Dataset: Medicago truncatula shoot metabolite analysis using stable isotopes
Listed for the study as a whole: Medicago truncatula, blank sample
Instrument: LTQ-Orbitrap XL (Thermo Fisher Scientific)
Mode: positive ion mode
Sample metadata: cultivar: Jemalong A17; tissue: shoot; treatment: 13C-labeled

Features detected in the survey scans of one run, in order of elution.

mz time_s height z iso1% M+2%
120.081 922 6.7e6 1 0 3
170.100 922 3.6e6 - - -
126.101 922 2.4e6 - - -
128.108 922 1.9e6 - - -
169.097 922 1.7e6 1 3 4
125.098 922 1.4e6 - - -
127.104 923 2.2e6 - - -
323.088 923 9.8e5 1 17 -
125.098 925 8.0e5 - - -
355.151 929 7.7e5 - - -
200.092 937 1.3e6 - - -
355.150 949 1.4e6 - - -
228.145 955 1.3e6 - - -
220.118 955 1.3e6 - - -
227.142 955 1.1e6 - - -
226.138 955 1.0e6 - - -
221.122 955 9.6e5 - - -
229.148 955 9.6e5 - - -
221.092 960 2.6e6 1 11 1
294.194 962 1.1e6 - - -
293.190 962 1.1e6 - - -
401.132 986 7.4e6 1 6 4
400.128 986 4.9e6 - - -
348.233 986 4.7e6 1 7 1
347.229 986 4.5e6 - - -
399.125 986 3.8e6 - - -
320.202 986 3.2e6 1 6 2
319.198 986 3.2e6 - - -
346.226 986 2.4e6 - - -
135.102 986 2.4e6 1 7 -
325.157 986 2.1e6 1 7 2
324.154 986 2.0e6 - - -
318.195 986 1.7e6 - - -
398.122 986 1.4e6 - - -
323.150 986 1.2e6 - - -
345.223 986 9.4e5 - - -
284.207 1024 1.1e6 1 14 -
333.169 1053 3.7e6 - - -
334.172 1053 3.7e6 - - -
332.165 1053 2.6e6 - - -
335.175 1053 2.5e6 1 6 2
331.162 1053 1.2e6 - - -
338.124 1053 1.1e6 - - -
339.127 1053 1.0e6 - - -
337.121 1053 7.4e5 - - -
358.175 1073 8.3e5 - - -
357.171 1073 7.5e5 - - -
197.101 1075 2.3e6 - - -
205.097 1077 6.2e7 1 12 1
188.071 1077 1.5e7 1 11 1
214.128 1077 1.2e7 - - -
213.124 1077 1.0e7 - - -
215.131 1077 1.0e7 - - -
212.121 1077 6.3e6 - - -
216.134 1077 4.5e6 1 1 -
409.188 1077 3.9e6 1 23 4
211.118 1077 3.5e6 - - -
196.098 1077 2.0e6 - - -
198.105 1077 2.0e6 - - -
210.114 1077 1.8e6 - - -
418.218 1077 1.5e6 - - -
195.094 1077 1.3e6 - - -
419.221 1077 1.2e6 - - -
417.215 1077 1.1e6 - - -
209.111 1077 1.1e6 - - -
199.108 1077 8.9e5 - - -
416.211 1077 7.9e5 - - -
194.091 1077 7.8e5 - - -
420.225 1077 7.2e5 1 17 13
583.319 1078 2.2e6 - - -
582.315 1078 2.0e6 - - -
584.322 1078 1.8e6 1 53 16
581.312 1078 1.3e6 - - -
592.349 1078 1.0e6 - - -
591.346 1078 1.0e6 - - -
580.309 1078 7.8e5 - - -
593.352 1078 7.3e5 - - -
590.342 1079 8.4e5 - - -
396.255 1081 7.5e5 - - -
277.166 1091 4.6e6 1 18 3
328.234 1091 7.7e5 1 15 -
307.177 1124 1.2e6 1 28 4
347.184 1124 1.2e6 - - -
348.188 1124 1.1e6 - - -
346.181 1124 7.9e5 - - -
449.189 1149 1.1e7 - - -
448.185 1149 1.1e7 - - -
447.182 1149 9.1e6 - - -
450.192 1149 8.1e6 1 36 2
446.179 1149 5.5e6 - - -
445.175 1149 3.3e6 - - -
470.167 1149 2.0e6 - - -
471.171 1149 1.9e6 - - -
444.172 1149 1.9e6 - - -
469.164 1149 1.5e6 - - -
472.174 1149 1.3e6 1 35 -
443.169 1149 1.1e6 - - -
468.161 1149 9.1e5 - - -
347.184 1150 5.7e6 - - -
677.338 1150 2.4e6 - - -
676.335 1150 2.3e6 - - -
678.342 1150 2.0e6 1 49 20
675.332 1150 1.8e6 - - -
352.140 1150 1.3e6 - - -
353.143 1150 1.2e6 - - -
674.329 1150 1.2e6 - - -
433.135 1150 8.5e5 1 27 11
351.136 1150 8.1e5 - - -
681.291 1150 7.8e5 - - -
354.147 1150 7.5e5 - - -
682.294 1150 7.3e5 - - -
348.188 1152 5.4e6 - - -
346.181 1152 3.9e6 - - -
349.191 1152 3.4e6 1 3 2
345.178 1152 1.8e6 - - -
344.174 1152 7.5e5 - - -
376.219 1152 7.4e5 - - -
439.218 1155 1.1e6 1 40 22
277.166 1163 5.0e6 1 18 3
265.158 1180 4.3e6 1 6 1
264.155 1180 2.7e6 - - -
209.096 1180 1.7e6 1 3 -
263.152 1180 1.5e6 - - -
261.145 1180 1.5e6 - - -
208.092 1180 1.1e6 - - -
262.148 1180 9.2e5 - - -
287.140 1180 7.9e5 1 7 -
310.103 1216 2.2e6 1 12 -
309.100 1216 1.9e6 - - -
308.096 1216 1.7e6 - - -
422.298 1216 1.5e6 - - -
221.194 1216 1.3e6 - - -
423.301 1216 1.3e6 - - -
421.295 1216 1.3e6 - - -
218.184 1216 8.8e5 - - -
420.291 1216 8.8e5 - - -
220.191 1217 1.7e6 - - -
219.187 1217 1.4e6 - - -
424.305 1217 7.3e5 1 25 -
403.256 1223 2.0e6 - - -
402.252 1223 1.9e6 - - -
404.259 1223 1.7e6 - - -
401.249 1223 1.4e6 - - -
400.246 1223 9.9e5 - - -
405.262 1223 9.7e5 1 29 -
376.264 1235 3.0e6 1 10 1
375.261 1235 1.7e6 - - -
353.188 1235 8.8e5 1 7 -
348.233 1235 8.7e5 1 8 -
374.258 1235 7.2e5 - - -
287.180 1259 7.3e5 1 6 -
345.145 1268 1.3e6 - - -
346.148 1268 7.3e5 - - -
422.225 1272 8.5e5 - - -
421.221 1272 7.2e5 - - -
358.254 1276 1.5e6 1 10 -
357.250 1276 1.3e6 - - -
313.196 1276 9.2e5 1 8 -
312.192 1276 8.4e5 - - -
356.247 1276 7.3e5 - - -
347.184 1282 1.5e6 - - -
346.181 1282 1.4e6 - - -
348.188 1282 1.3e6 - - -
345.178 1282 9.0e5 - - -
681.278 1284 1.7e6 1 68 48
358.254 1292 1.1e6 1 8 -
357.250 1292 9.8e5 - - -
332.153 1303 1.8e6 1 16 -
510.305 1307 6.4e6 - - -
511.309 1307 6.4e6 - - -
509.302 1307 5.5e6 - - -
512.312 1307 4.5e6 1 49 13
220.191 1307 4.1e6 - - -
508.299 1307 4.0e6 - - -
219.188 1307 3.6e6 - - -
221.194 1307 3.3e6 - - -
507.296 1307 2.7e6 - - -
218.184 1307 2.4e6 - - -
1002.577 1307 1.9e6 1 89 74
1001.574 1307 1.7e6 - - -
506.292 1307 1.7e6 - - -
1000.571 1307 1.5e6 - - -
217.181 1307 1.4e6 - - -
515.261 1307 1.4e6 - - -
999.567 1307 1.4e6 - - -
516.264 1307 1.3e6 - - -
514.258 1307 1.3e6 - - -
222.198 1307 1.3e6 - - -
505.289 1307 1.2e6 - - -
998.564 1307 1.1e6 - - -
513.254 1307 1.0e6 - - -
539.340 1307 1.0e6 - - -
517.268 1307 9.9e5 1 47 11
493.279 1307 9.8e5 - - -
538.337 1307 9.8e5 - - -
537.334 1307 9.5e5 - - -
504.286 1307 9.3e5 - - -
494.282 1307 9.3e5 - - -
997.561 1307 9.2e5 - - -
503.282 1307 8.4e5 - - -
512.251 1307 8.1e5 - - -
996.557 1307 8.0e5 - - -
216.178 1307 7.9e5 - - -
492.276 1307 7.4e5 - - -
502.279 1308 8.4e5 - - -
501.275 1308 7.7e5 - - -
406.220 1319 9.6e5 - - -
407.223 1319 9.3e5 - - -
408.227 1321 8.2e5 - - -
405.217 1321 7.9e5 - - -
252.087 1328 2.1e6 1 24 -
367.153 1330 9.3e5 - - -
368.156 1330 8.0e5 - - -
366.150 1330 7.4e5 - - -
256.100 1338 8.0e5 1 15 15
255.097 1338 7.6e5 - - -
376.264 1340 8.4e5 1 9 -
321.145 1344 1.1e6 - - -
523.317 1362 1.3e6 - - -
524.320 1362 1.2e6 - - -
522.313 1362 1.2e6 - - -
521.310 1362 9.2e5 - - -
525.323 1362 8.1e5 1 45 13
402.215 1370 2.1e6 - - -
401.212 1370 2.0e6 - - -
403.219 1370 1.8e6 - - -
400.209 1370 1.4e6 - - -
404.222 1370 8.8e5 1 7 -
418.238 1370 8.6e5 - - -
399.205 1370 8.4e5 - - -
420.245 1370 7.9e5 - - -
419.242 1373 9.1e5 - - -
392.214 1404 4.3e6 - - -
391.211 1404 3.2e6 - - -
393.217 1404 2.9e6 1 5 -
390.207 1404 1.7e6 - - -
183.186 1404 1.3e6 1 12 -
375.187 1404 1.2e6 - - -
397.169 1404 1.1e6 - - -
374.184 1404 9.3e5 - - -
376.191 1404 8.8e5 - - -
420.245 1404 8.5e5 - - -
396.166 1404 8.1e5 - - -
398.173 1404 7.2e5 1 5 -
418.230 1413 5.8e6 - - -
417.226 1413 5.8e6 - - -
400.200 1413 5.0e6 - - -
401.203 1413 4.9e6 - - -
416.223 1413 4.1e6 - - -
419.233 1413 3.8e6 1 6 6
399.197 1413 3.5e6 - - -
402.207 1413 3.1e6 1 7 -
415.220 1413 2.4e6 - - -
445.258 1413 2.4e6 - - -
446.261 1413 2.3e6 - - -
398.193 1413 2.1e6 - - -
423.185 1413 1.7e6 - - -
422.182 1413 1.6e6 - - -
444.254 1413 1.6e6 - - -
447.264 1413 1.5e6 1 9 -
414.216 1413 1.3e6 - - -
421.178 1413 1.3e6 - - -
397.190 1413 1.0e6 - - -
424.188 1413 1.0e6 1 8 -
443.251 1413 9.6e5 - - -
420.175 1413 7.8e5 - - -
413.213 1413 7.1e5 - - -
360.185 1414 8.7e5 1 17 6
479.299 1416 9.9e5 - - -
480.302 1416 8.4e5 - - -
478.296 1416 7.9e5 - - -
145.123 1424 1.5e6 1 10 -
182.191 1424 7.7e5 1 14 -
400.200 1428 5.8e6 - - -
401.203 1428 5.8e6 - - -
418.230 1428 5.2e6 - - -
417.226 1428 5.2e6 - - -
402.207 1428 4.0e6 1 6 2
399.197 1428 3.9e6 - - -
416.223 1428 3.6e6 - - -
419.233 1428 3.6e6 1 8 -
445.258 1428 2.5e6 - - -
446.261 1428 2.5e6 - - -
398.193 1428 2.2e6 - - -
415.220 1428 2.0e6 - - -
447.264 1428 1.7e6 1 10 -
444.254 1428 1.7e6 - - -
145.123 1428 1.6e6 1 9 -
422.182 1428 1.5e6 - - -
423.185 1428 1.4e6 - - -
397.190 1428 1.1e6 - - -
443.251 1428 9.7e5 - - -
414.216 1428 9.7e5 - - -
424.189 1428 9.7e5 1 6 -
421.178 1428 9.6e5 - - -
452.272 1442 8.0e5 - - -
451.269 1442 7.1e5 - - -
695.294 1449 1.2e6 - - -
696.297 1449 8.8e5 1 67 59
294.108 1461 5.0e6 1 12 -
293.105 1461 4.6e6 - - -
292.101 1461 4.5e6 - - -
291.098 1461 1.6e6 - - -
302.135 1461 9.4e5 - - -
303.138 1461 8.3e5 - - -
301.132 1461 8.1e5 - - -
494.310 1481 9.6e5 - - -
495.314 1481 8.9e5 - - -
493.307 1481 8.0e5 - - -
526.219 1506 1.5e6 - - -
527.222 1506 9.5e5 - - -
497.301 1515 1.4e6 - - -
498.304 1515 1.4e6 - - -
496.298 1515 1.0e6 - - -
499.308 1515 9.7e5 - - -
494.291 1515 7.8e5 - - -
585.336 1519 1.1e6 - - -
584.333 1519 1.0e6 - - -
586.339 1519 8.9e5 1 45 -
568.309 1519 7.6e5 - - -
583.329 1519 7.2e5 - - -
475.268 1527 2.5e6 - - -
474.265 1527 2.3e6 - - -
476.271 1527 2.3e6 - - -
473.261 1527 1.8e6 - - -
477.275 1527 1.6e6 1 49 12
472.258 1527 1.3e6 - - -
471.254 1527 9.9e5 - - -
470.251 1527 7.9e5 - - -
468.244 1527 7.5e5 - - -
1135.518 1543 1.6e6 1 61 24
653.257 1543 9.4e5 2 69 -
1284.587 1543 8.6e5 1 62 29
1135.518 1557 2.5e6 1 58 21
1152.545 1557 1.6e6 1 53 23
587.236 1557 7.3e5 2 65 -
830.276 1560 1.7e6 - - -
831.280 1560 1.6e6 1 84 55
829.273 1560 1.5e6 - - -
828.270 1560 1.1e6 - - -
827.267 1560 8.8e5 - - -
1122.535 1575 1.3e6 1 62 26
973.466 1575 8.9e5 1 52 18
417.234 1577 7.0e6 - - -
416.231 1577 6.7e6 - - -
361.172 1577 5.1e6 - - -
360.168 1577 5.1e6 - - -
418.238 1577 4.8e6 1 7 2
415.228 1577 4.7e6 - - -
434.261 1577 4.7e6 - - -
433.258 1577 4.5e6 - - -
359.165 1577 3.4e6 - - -
362.175 1577 3.2e6 1 4 2
432.254 1577 3.1e6 - - -
435.264 1577 3.1e6 1 8 -
414.225 1577 2.4e6 - - -
438.213 1577 1.8e6 - - -
439.216 1577 1.8e6 - - -
358.162 1577 1.7e6 - - -
431.251 1577 1.6e6 - - -
342.158 1577 1.5e6 - - -
343.161 1577 1.4e6 - - -
462.292 1577 1.2e6 - - -
437.210 1577 1.2e6 - - -
440.220 1577 1.1e6 1 8 -
413.221 1577 1.1e6 - - -
461.289 1577 1.1e6 - - -
341.154 1577 9.9e5 - - -
344.165 1577 9.1e5 - - -
357.158 1577 7.8e5 - - -
460.286 1577 7.7e5 - - -
463.296 1577 7.6e5 1 7 -
1091.529 1586 1.6e6 1 74 48
959.486 1586 1.6e6 1 66 32
1108.556 1586 1.1e6 1 73 49
990.492 1593 1.7e6 1 52 16
973.466 1593 8.5e5 1 57 -
1135.676 1593 7.5e5 1 96 86
695.365 1593 7.4e5 1 40 -
959.486 1603 2.1e6 1 70 45
519.333 1603 2.0e6 1 46 25
473.327 1603 7.3e5 1 42 26
163.133 1605 7.6e5 1 11 -
507.295 1636 5.0e6 - - -
508.298 1636 4.4e6 - - -
506.291 1636 4.0e6 - - -
509.301 1636 2.8e6 1 11 2
505.288 1636 2.5e6 - - -
512.250 1636 1.6e6 - - -
513.253 1636 1.5e6 - - -
504.285 1636 1.4e6 - - -
511.247 1636 1.3e6 - - -
514.257 1636 9.4e5 1 10 -
510.243 1636 9.3e5 - - -
490.268 1636 8.9e5 - - -
535.326 1636 8.6e5 - - -
503.281 1636 8.6e5 - - -
491.272 1636 8.1e5 - - -
536.329 1636 7.7e5 - - -
489.265 1636 7.6e5 - - -
